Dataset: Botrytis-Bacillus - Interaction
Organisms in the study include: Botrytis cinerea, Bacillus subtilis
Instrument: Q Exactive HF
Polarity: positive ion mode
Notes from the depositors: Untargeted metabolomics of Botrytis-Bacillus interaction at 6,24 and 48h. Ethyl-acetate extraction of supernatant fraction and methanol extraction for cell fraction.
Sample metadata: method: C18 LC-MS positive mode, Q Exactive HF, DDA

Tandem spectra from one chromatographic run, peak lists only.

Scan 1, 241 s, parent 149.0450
73.047 [51]
75.027 [23]
91.058 [100]
93.037 [57]
105.034 [14]
115.970 [16]
121.028 [48]
121.039 [12]
149.045 [59]

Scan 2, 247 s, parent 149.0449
65.039 [24]
73.047 [48]
75.027 [19]
91.058 [100]
93.037 [43]
121.029 [67]
121.039 [18]
147.122 [11]
149.045 [46]

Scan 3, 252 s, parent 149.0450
52.925 [15]
65.039 [27]
73.047 [47]
75.027 [24]
79.948 [16]
90.028 [13]
91.058 [100]
93.037 [46]
115.970 [13]
121.029 [81]
121.039 [27]
149.045 [61]

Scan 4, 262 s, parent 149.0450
65.039 [15]
73.047 [55]
75.027 [29]
91.058 [100]
93.037 [47]
121.029 [51]
121.039 [14]
149.045 [41]

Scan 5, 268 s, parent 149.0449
65.039 [15]
69.076 [11]
73.047 [44]
75.027 [25]
91.058 [100]
93.037 [32]
121.028 [53]
149.045 [53]

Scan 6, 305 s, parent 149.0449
53.978 [11]
73.047 [43]
75.027 [33]
80.891 [11]
91.058 [100]
93.037 [58]
102.123 [15]
115.970 [15]
121.029 [69]
121.038 [13]
121.065 [14]
149.045 [58]

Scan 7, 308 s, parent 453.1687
87.925 [7]
170.044 [6]
177.897 [5]
225.181 [6]
303.321 [12]
453.167 [100]

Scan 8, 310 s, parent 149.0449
73.047 [26]
75.027 [30]
91.058 [100]
93.037 [39]
93.070 [15]
121.028 [59]
121.038 [15]
149.045 [59]

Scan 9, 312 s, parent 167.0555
64.008 [43]
95.049 [100]
109.066 [41]
167.055 [87]

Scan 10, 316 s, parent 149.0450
73.047 [46]
75.027 [25]
91.058 [100]
93.037 [35]
121.029 [54]
121.038 [16]
138.957 [11]
149.045 [35]

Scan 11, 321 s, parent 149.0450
73.048 [30]
75.027 [15]
91.058 [100]
93.037 [32]
121.029 [42]
149.045 [42]

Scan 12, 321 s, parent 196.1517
61.011 [8]
73.047 [9]
79.022 [7]
81.070 [15]
91.058 [100]
93.037 [6]
105.073 [11]
107.052 [14]
173.135 [32]

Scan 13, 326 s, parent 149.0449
59.033 [12]
65.039 [17]
73.047 [34]
75.027 [24]
91.058 [100]
93.037 [29]
121.028 [60]
121.039 [17]
149.045 [49]

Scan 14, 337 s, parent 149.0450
50.944 [16]
65.039 [22]
73.047 [52]
75.027 [34]
91.058 [100]
93.037 [34]
93.070 [22]
121.028 [65]
149.045 [46]

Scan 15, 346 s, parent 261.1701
155.019 [20]
169.035 [100]
171.014 [74]
183.050 [17]
195.087 [34]
197.066 [100]
199.045 [50]
209.104 [22]
223.118 [51]
225.097 [91]
227.076 [29]
237.133 [21]
251.149 [65]
253.129 [41]

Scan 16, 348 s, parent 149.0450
68.996 [15]
73.047 [32]
75.027 [33]
91.058 [100]
93.037 [39]
107.086 [18]
120.008 [16]
121.028 [73]
121.038 [16]
149.045 [51]

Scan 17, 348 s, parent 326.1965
153.003 [10]
155.019 [19]
171.014 [100]
221.103 [13]
237.097 [35]
303.181 [21]

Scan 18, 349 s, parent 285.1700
153.003 [8]
155.019 [20]
171.014 [100]
221.102 [6]
237.097 [17]

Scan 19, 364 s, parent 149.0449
65.039 [27]
73.047 [26]
83.981 [18]
86.958 [15]
91.058 [68]
93.037 [21]
93.070 [19]
121.029 [100]
121.038 [18]
149.044 [34]

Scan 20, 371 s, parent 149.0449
79.917 [49]
91.058 [100]
121.028 [89]
149.045 [74]

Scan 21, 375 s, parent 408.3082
81.019 [100]
94.027 [45]
95.035 [5]
108.043 [9]
122.059 [4]
136.073 [8]
150.089 [8]
164.105 [7]
178.121 [14]
192.136 [8]
206.153 [8]
221.175 [5]
250.178 [40]
266.174 [4]

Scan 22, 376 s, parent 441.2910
57.071 [5]
218.837 [6]
253.135 [11]
329.166 [30]
385.229 [100]
441.292 [15]

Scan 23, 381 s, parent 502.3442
74.097 [8]
218.749 [29]
289.099 [11]
345.161 [32]
401.223 [100]
420.473 [5]
457.285 [17]

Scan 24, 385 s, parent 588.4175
57.071 [11]
74.097 [100]
217.787 [5]
347.140 [5]
403.203 [12]
459.266 [6]

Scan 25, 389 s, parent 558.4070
57.071 [11]
74.097 [100]
218.221 [32]
303.321 [4]
317.130 [4]
373.191 [11]
429.257 [21]
485.316 [8]

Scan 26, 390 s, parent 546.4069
57.071 [11]
74.097 [100]
218.006 [6]
305.131 [8]
361.193 [19]
417.255 [7]

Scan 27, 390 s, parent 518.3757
57.070 [7]
224.280 [7]
249.068 [22]
305.130 [46]
361.192 [100]
417.255 [35]
473.316 [16]

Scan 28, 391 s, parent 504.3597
57.071 [11]
220.117 [4]
235.052 [34]
291.114 [48]
347.177 [100]
403.239 [29]
459.301 [6]

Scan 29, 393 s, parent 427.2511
197.012 [28]
198.991 [21]
213.007 [43]
214.986 [60]
218.195 [17]
229.001 [100]
232.996 [34]
247.012 [40]
248.991 [10]
265.075 [25]
279.089 [10]
281.069 [23]
297.064 [15]
427.251 [57]

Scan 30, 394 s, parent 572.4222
57.071 [12]
74.097 [100]
218.125 [4]
331.146 [10]
387.208 [16]
443.271 [27]
499.333 [7]

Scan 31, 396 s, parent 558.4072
57.071 [5]
289.099 [5]
345.162 [25]
401.223 [51]
457.286 [100]
513.349 [33]

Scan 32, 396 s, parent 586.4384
57.071 [12]
74.097 [100]
345.161 [10]
401.224 [23]
457.286 [35]
513.348 [13]

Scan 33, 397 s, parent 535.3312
181.203 [5]
181.888 [6]
295.995 [5]
303.334 [10]
322.243 [6]
528.459 [5]
535.332 [100]

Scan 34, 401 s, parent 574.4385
57.071 [13]
74.097 [100]
267.787 [7]
277.100 [9]
303.324 [11]
330.253 [8]
333.162 [21]
389.223 [38]
445.286 [16]
525.094 [7]

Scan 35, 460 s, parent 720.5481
57.071 [13]
74.097 [49]
224.218 [14]
423.208 [17]
479.271 [45]
535.334 [100]
591.395 [53]
592.670 [5]
647.462 [30]

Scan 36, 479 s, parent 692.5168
99.101 [4]
196.253 [5]
224.206 [10]
224.228 [5]
277.129 [4]
329.169 [7]
353.189 [6]
385.228 [7]
423.208 [12]
479.270 [30]
535.333 [100]
591.393 [28]

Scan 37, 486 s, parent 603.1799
62.982 [8]
81.012 [4]
198.965 [31]
207.819 [4]
224.219 [10]
224.242 [8]
242.953 [13]
311.089 [18]
355.082 [27]
467.205 [100]
505.732 [5]

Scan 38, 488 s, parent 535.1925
62.982 [9]
198.965 [37]
242.955 [17]
311.090 [21]
355.079 [37]
467.131 [4]
467.205 [100]

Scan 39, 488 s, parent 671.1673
51.911 [5]
62.982 [4]
166.851 [4]
198.965 [26]
242.954 [12]
311.089 [17]
355.080 [24]
395.843 [4]
467.205 [100]
596.989 [4]

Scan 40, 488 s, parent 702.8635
90.977 [74]
158.964 [64]
226.951 [100]
362.926 [7]

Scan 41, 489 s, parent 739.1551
198.964 [16]
242.956 [7]
311.089 [11]
355.079 [24]
467.205 [100]

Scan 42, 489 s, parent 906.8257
90.977 [43]
158.964 [43]
226.951 [100]
362.926 [21]
430.912 [9]

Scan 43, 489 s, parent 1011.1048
90.977 [4]
198.964 [10]
218.143 [26]
303.322 [5]
311.089 [9]
355.079 [14]
467.205 [100]
603.174 [5]

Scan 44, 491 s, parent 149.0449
73.048 [76]
91.058 [100]
93.037 [43]
121.029 [78]
149.045 [47]

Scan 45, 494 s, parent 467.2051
51.911 [4]
62.982 [31]
198.965 [79]
222.010 [4]
222.031 [6]
224.944 [3]
242.954 [33]
303.340 [4]
311.090 [43]
355.079 [75]
467.205 [100]

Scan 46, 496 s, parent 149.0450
52.075 [14]
65.039 [23]
73.047 [46]
75.027 [26]
79.103 [14]
91.058 [100]
93.037 [22]
116.972 [16]
121.028 [53]
144.866 [13]
149.045 [59]

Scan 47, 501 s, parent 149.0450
57.935 [15]
65.039 [15]
72.938 [17]
73.047 [40]
75.027 [20]
91.058 [100]
93.037 [65]
113.964 [23]
121.028 [71]
121.966 [17]
131.975 [32]
149.045 [58]

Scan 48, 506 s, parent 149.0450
61.085 [13]
73.047 [47]
75.027 [36]
91.058 [100]
93.037 [49]
107.906 [20]
113.964 [21]
115.970 [14]
121.028 [48]
121.040 [17]
131.973 [21]
136.002 [13]
143.926 [15]
149.044 [67]

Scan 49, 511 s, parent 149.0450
65.039 [18]
73.047 [58]
75.027 [35]
90.948 [21]
91.058 [100]
93.037 [53]
107.906 [28]
113.964 [25]
115.970 [35]
121.029 [58]
121.039 [16]
131.974 [38]
143.927 [33]
149.045 [66]

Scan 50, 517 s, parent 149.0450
73.048 [56]
75.027 [20]
79.949 [16]
91.058 [100]
93.037 [49]
107.906 [21]
113.964 [15]
115.970 [35]
116.966 [35]
121.029 [47]
131.973 [17]
138.986 [19]
143.927 [25]
149.045 [43]

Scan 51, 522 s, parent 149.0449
73.047 [31]
75.027 [35]
79.949 [21]
91.058 [100]
93.037 [47]
107.907 [30]
113.964 [18]
115.970 [51]
116.966 [25]
121.029 [46]
121.041 [14]
125.916 [15]
143.927 [20]
149.045 [58]

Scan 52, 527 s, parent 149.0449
73.047 [65]
75.027 [40]
79.950 [15]
91.058 [100]
93.037 [54]
107.906 [45]
115.970 [43]
116.966 [31]
121.028 [31]
121.966 [14]
125.917 [16]
138.986 [15]
143.927 [38]
149.045 [50]

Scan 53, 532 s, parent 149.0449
73.047 [56]
75.027 [27]
91.058 [100]
93.037 [49]
107.906 [25]
115.970 [34]
116.966 [13]
121.029 [38]
125.916 [17]
143.927 [22]
149.044 [55]

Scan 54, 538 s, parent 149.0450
73.047 [43]
75.026 [28]
91.058 [100]
93.037 [54]
115.970 [42]
121.029 [48]
138.986 [21]
143.927 [19]
149.045 [60]

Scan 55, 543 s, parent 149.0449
73.047 [40]
75.027 [26]
91.058 [100]
93.037 [43]
107.906 [15]
115.970 [19]
121.029 [34]
138.987 [12]
143.927 [14]
149.045 [41]

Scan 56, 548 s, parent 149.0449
73.047 [35]
75.027 [23]
79.950 [15]
91.058 [100]
93.037 [46]
107.906 [17]
109.065 [8]
115.970 [21]
116.966 [16]
121.029 [42]
121.039 [14]
138.987 [13]
143.927 [18]
149.045 [61]

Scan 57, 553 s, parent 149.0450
73.047 [45]
75.027 [16]
79.949 [12]
91.058 [100]
93.037 [41]
115.970 [12]
116.966 [15]
121.029 [30]
121.040 [12]
121.065 [10]
125.918 [9]
138.987 [13]
143.927 [12]
149.044 [41]

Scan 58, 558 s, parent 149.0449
65.039 [12]
73.048 [52]
75.027 [9]
79.949 [14]
91.058 [100]
93.037 [56]
107.906 [14]
115.970 [27]
116.966 [18]
121.028 [25]
121.039 [16]
123.136 [12]
138.986 [14]
149.045 [50]

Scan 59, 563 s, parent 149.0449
58.030 [8]
73.047 [27]
75.027 [23]
91.058 [100]
93.037 [41]
115.970 [16]
116.967 [10]
121.029 [34]
138.986 [12]
149.045 [36]

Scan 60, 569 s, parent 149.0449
73.048 [50]
75.027 [36]
91.058 [100]
93.037 [50]
93.070 [10]
111.900 [11]
115.970 [30]
116.966 [16]
121.029 [37]
121.039 [11]
138.986 [22]
149.045 [53]

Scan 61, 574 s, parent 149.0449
73.047 [52]
75.027 [30]
79.949 [10]
91.058 [100]
93.038 [59]
115.970 [19]
121.029 [29]
149.045 [66]

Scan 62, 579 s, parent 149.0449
65.039 [10]
73.047 [56]
75.027 [34]
83.865 [10]
91.058 [100]
93.037 [55]
115.970 [21]
121.029 [27]
133.014 [11]
138.986 [9]
149.045 [55]

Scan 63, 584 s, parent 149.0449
73.047 [42]
75.027 [27]
91.058 [100]
93.037 [51]
107.906 [10]
115.970 [13]
121.029 [29]
138.986 [7]
149.045 [54]

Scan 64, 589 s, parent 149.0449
73.047 [35]
75.027 [35]
78.877 [8]
91.058 [100]
93.037 [47]
115.970 [15]
121.029 [24]
138.986 [10]
149.045 [53]

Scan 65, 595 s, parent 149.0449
65.039 [10]
73.047 [53]
75.027 [30]
79.968 [9]
91.058 [100]
93.037 [58]
115.970 [20]
116.967 [13]
121.029 [33]
138.987 [11]
149.044 [60]

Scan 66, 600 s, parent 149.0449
65.039 [10]
73.047 [36]
75.027 [33]
91.058 [100]
93.037 [47]
115.970 [22]
116.966 [12]
121.028 [31]
121.039 [12]
139.982 [8]
149.045 [54]
